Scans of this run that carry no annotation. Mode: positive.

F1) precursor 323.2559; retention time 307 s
mass = [55.085, 67.055, 95.086, 109.101, 123.042, 179.069, 209.078, 235.132, 265.105, 305.133, 323.256]
RelativeIntensity = [3, 5, 6, 5, 7, 4, 6, 9, 12, 4, 100]

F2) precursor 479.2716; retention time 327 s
mass = [152.032, 209.052, 376.245, 404.241, 479.272]
RelativeIntensity = [15, 6, 9, 17, 100]

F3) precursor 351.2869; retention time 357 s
mass = [63.070, 123.041, 152.890, 235.093, 237.110, 293.136, 351.287]
RelativeIntensity = [3, 9, 3, 4, 5, 12, 100]

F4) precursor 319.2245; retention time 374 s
mass = [64.978, 75.026, 165.148, 279.823, 319.223]
RelativeIntensity = [5, 5, 4, 5, 100]

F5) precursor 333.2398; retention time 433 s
mass = [86.022, 91.054, 333.240]
RelativeIntensity = [3, 4, 100]

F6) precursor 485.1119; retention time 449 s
mass = [63.038, 123.042, 131.146, 267.120, 485.112]
RelativeIntensity = [5, 16, 7, 9, 100]

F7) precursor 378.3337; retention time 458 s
mass = [50.704, 54.778, 54.932, 73.315, 87.992, 132.613, 145.801, 148.491, 378.335]
RelativeIntensity = [5, 5, 4, 5, 5, 6, 6, 6, 100]

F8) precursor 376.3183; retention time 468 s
mass = [129.921, 159.867, 162.186, 337.106, 376.319]
RelativeIntensity = [6, 7, 8, 8, 100]

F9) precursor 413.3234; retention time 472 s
mass = [94.055, 123.041, 137.057, 201.791, 209.078, 223.094, 237.110, 319.725, 413.323]
RelativeIntensity = [4, 11, 6, 4, 12, 6, 4, 4, 100]

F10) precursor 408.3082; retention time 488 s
mass = [81.019, 94.026, 108.042, 136.073, 150.089, 164.104, 178.120, 192.136, 206.151, 221.175, 236.161, 248.161, 250.178, 266.173]
RelativeIntensity = [100, 37, 7, 9, 12, 14, 16, 10, 14, 15, 8, 7, 70, 26]

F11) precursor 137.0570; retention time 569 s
mass = [67.055, 95.060, 95.085, 109.076, 109.101, 137.059]
RelativeIntensity = [45, 25, 100, 38, 77, 40]

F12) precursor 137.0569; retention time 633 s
mass = [67.055, 81.070, 95.085, 103.979, 109.076, 109.101, 137.059]
RelativeIntensity = [91, 50, 100, 34, 41, 62, 48]

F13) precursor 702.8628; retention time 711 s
mass = [83.889, 90.977, 157.874, 158.964, 226.952, 244.189, 294.939, 327.245, 362.926, 388.415, 430.912, 460.263, 545.550, 594.874]
RelativeIntensity = [1, 42, 2, 51, 100, 1, 4, 2, 14, 2, 3, 2, 2, 2]

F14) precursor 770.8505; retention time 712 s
mass = [90.977, 158.964, 196.179, 226.952, 294.941, 303.038, 362.927, 404.671, 430.913]
RelativeIntensity = [43, 54, 4, 100, 8, 4, 20, 6, 8]

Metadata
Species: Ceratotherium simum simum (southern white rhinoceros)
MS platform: Q Exactive
Study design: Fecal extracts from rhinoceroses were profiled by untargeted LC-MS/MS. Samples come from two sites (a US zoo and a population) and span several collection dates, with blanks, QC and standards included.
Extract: methanol-water (1:1)
Health: healthy
Setting: zoo
Method: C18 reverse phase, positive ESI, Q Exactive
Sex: female
Material: feces
Latitude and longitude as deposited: 32.88 N, 117.23 W
Project: SD Zoo - Rhino fecal samples 2019
MassIVE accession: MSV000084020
